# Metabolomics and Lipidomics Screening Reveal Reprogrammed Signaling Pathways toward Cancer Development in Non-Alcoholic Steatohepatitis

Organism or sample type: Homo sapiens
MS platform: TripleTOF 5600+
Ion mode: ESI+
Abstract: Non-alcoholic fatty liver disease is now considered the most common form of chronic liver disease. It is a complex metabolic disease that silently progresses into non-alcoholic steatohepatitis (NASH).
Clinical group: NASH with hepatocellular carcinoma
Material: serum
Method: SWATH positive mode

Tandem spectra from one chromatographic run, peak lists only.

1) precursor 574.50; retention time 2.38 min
m/z: 207.0224 | int: 67
m/z: 219.0287 | int: 50
m/z: 221.0883 | int: 100
m/z: 296.0977 | int: 75
m/z: 355.0771 | int: 83
m/z: 356.0670 | int: 48
m/z: 374.7445 | int: 95
m/z: 386.7163 | int: 61
m/z: 404.6853 | int: 62
m/z: 414.7332 | int: 52
m/z: 490.7654 | int: 68
m/z: 535.1816 | int: 54
m/z: 568.5436 | int: 49
m/z: 572.7688 | int: 86

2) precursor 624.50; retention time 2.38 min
m/z: 221.0849 | int: 17
m/z: 222.0803 | int: 8
m/z: 267.0038 | int: 6
m/z: 281.0514 | int: 9
m/z: 355.0728 | int: 57
m/z: 356.0719 | int: 22
m/z: 357.0670 | int: 17
m/z: 358.0625 | int: 11
m/z: 530.6302 | int: 7
m/z: 610.1864 | int: 100
m/z: 611.1916 | int: 59
m/z: 612.1831 | int: 41
m/z: 613.1921 | int: 16
m/z: 616.1516 | int: 6

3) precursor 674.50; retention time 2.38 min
m/z: 112.8940 | int: 29
m/z: 207.0233 | int: 41
m/z: 219.0270 | int: 54
m/z: 341.0146 | int: 92
m/z: 355.0741 | int: 34
m/z: 356.0708 | int: 39
m/z: 357.0696 | int: 37
m/z: 369.1171 | int: 30
m/z: 396.3061 | int: 36
m/z: 429.0817 | int: 100
m/z: 430.0910 | int: 60
m/z: 431.0938 | int: 93
m/z: 432.0815 | int: 33
m/z: 596.8152 | int: 57

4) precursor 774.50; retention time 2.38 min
m/z: 219.0288 | int: 31
m/z: 281.0540 | int: 28
m/z: 415.0239 | int: 19
m/z: 503.1130 | int: 31
m/z: 558.6734 | int: 19
m/z: 582.5807 | int: 17
m/z: 584.6889 | int: 17
m/z: 620.5529 | int: 24
m/z: 682.4984 | int: 21
m/z: 758.2305 | int: 100
m/z: 759.2418 | int: 68
m/z: 760.2227 | int: 67
m/z: 761.2368 | int: 43
m/z: 768.8491 | int: 19

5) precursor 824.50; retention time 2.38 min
m/z: 112.8964 | int: 43
m/z: 114.8946 | int: 53
m/z: 219.0188 | int: 32
m/z: 355.0673 | int: 44
m/z: 357.0826 | int: 33
m/z: 430.0858 | int: 55
m/z: 580.5605 | int: 63
m/z: 582.5766 | int: 35
m/z: 640.5124 | int: 37
m/z: 710.4736 | int: 35
m/z: 774.4388 | int: 40
m/z: 812.4053 | int: 50
m/z: 812.5812 | int: 100
m/z: 814.3506 | int: 33

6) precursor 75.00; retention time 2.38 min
m/z: 51.0227 | int: 3
m/z: 53.0006 | int: 9
m/z: 53.0355 | int: 3
m/z: 55.0537 | int: 4
m/z: 58.0647 | int: 3
m/z: 59.0583 | int: 99
m/z: 59.8600 | int: 3
m/z: 60.0435 | int: 100
m/z: 61.0337 | int: 13
m/z: 65.0378 | int: 4
m/z: 69.0432 | int: 6
m/z: 70.0633 | int: 10

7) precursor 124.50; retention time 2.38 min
m/z: 55.0544 | int: 14
m/z: 56.0504 | int: 14
m/z: 58.0655 | int: 84
m/z: 59.0495 | int: 38
m/z: 59.0722 | int: 23
m/z: 60.0452 | int: 30
m/z: 65.0381 | int: 21
m/z: 70.0660 | int: 25
m/z: 73.0650 | int: 28
m/z: 77.0386 | int: 17
m/z: 84.0452 | int: 18
m/z: 91.0532 | int: 15
m/z: 118.0867 | int: 100
m/z: 121.0290 | int: 14

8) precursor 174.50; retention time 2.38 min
m/z: 59.0524 | int: 37
m/z: 70.0639 | int: 39
m/z: 85.0268 | int: 22
m/z: 91.0534 | int: 25
m/z: 103.0403 | int: 22
m/z: 105.0310 | int: 21
m/z: 107.0856 | int: 23
m/z: 118.0851 | int: 66
m/z: 145.0497 | int: 27
m/z: 149.0233 | int: 61
m/z: 157.0969 | int: 69
m/z: 162.1109 | int: 100
m/z: 163.0411 | int: 40
m/z: 169.0345 | int: 44

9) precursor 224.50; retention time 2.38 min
m/z: 69.0696 | int: 26
m/z: 77.0387 | int: 20
m/z: 85.0274 | int: 22
m/z: 91.0551 | int: 24
m/z: 115.0549 | int: 24
m/z: 119.0879 | int: 26
m/z: 129.0706 | int: 31
m/z: 145.1024 | int: 28
m/z: 149.0246 | int: 64
m/z: 203.0510 | int: 60
m/z: 203.1445 | int: 23
m/z: 205.1596 | int: 100
m/z: 219.1752 | int: 31
m/z: 220.1809 | int: 25

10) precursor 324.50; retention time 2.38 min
m/z: 112.8967 | int: 29
m/z: 135.0043 | int: 100
m/z: 142.9402 | int: 27
m/z: 150.9786 | int: 46
m/z: 153.0112 | int: 22
m/z: 164.9201 | int: 35
m/z: 180.8994 | int: 22
m/z: 194.0223 | int: 24
m/z: 197.9297 | int: 42
m/z: 199.1754 | int: 23
m/z: 203.0539 | int: 89
m/z: 280.9608 | int: 27
m/z: 293.8736 | int: 26
m/z: 301.1439 | int: 47

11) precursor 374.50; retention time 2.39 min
m/z: 73.0471 | int: 15
m/z: 135.0017 | int: 7
m/z: 149.0219 | int: 24
m/z: 203.0525 | int: 38
m/z: 250.9689 | int: 9
m/z: 266.9971 | int: 61
m/z: 267.9984 | int: 24
m/z: 268.9918 | int: 19
m/z: 281.0508 | int: 11
m/z: 355.0714 | int: 100
m/z: 356.0682 | int: 32
m/z: 357.0680 | int: 21
m/z: 371.1040 | int: 40
m/z: 372.0999 | int: 14

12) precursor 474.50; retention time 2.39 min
m/z: 147.0642 | int: 31
m/z: 207.0332 | int: 23
m/z: 221.0821 | int: 26
m/z: 341.0168 | int: 100
m/z: 342.0194 | int: 39
m/z: 343.0141 | int: 22
m/z: 369.1304 | int: 19
m/z: 429.0894 | int: 47
m/z: 430.0844 | int: 33
m/z: 431.0851 | int: 16
m/z: 445.1178 | int: 54
m/z: 446.1205 | int: 26
m/z: 447.1196 | int: 15
m/z: 462.1353 | int: 13
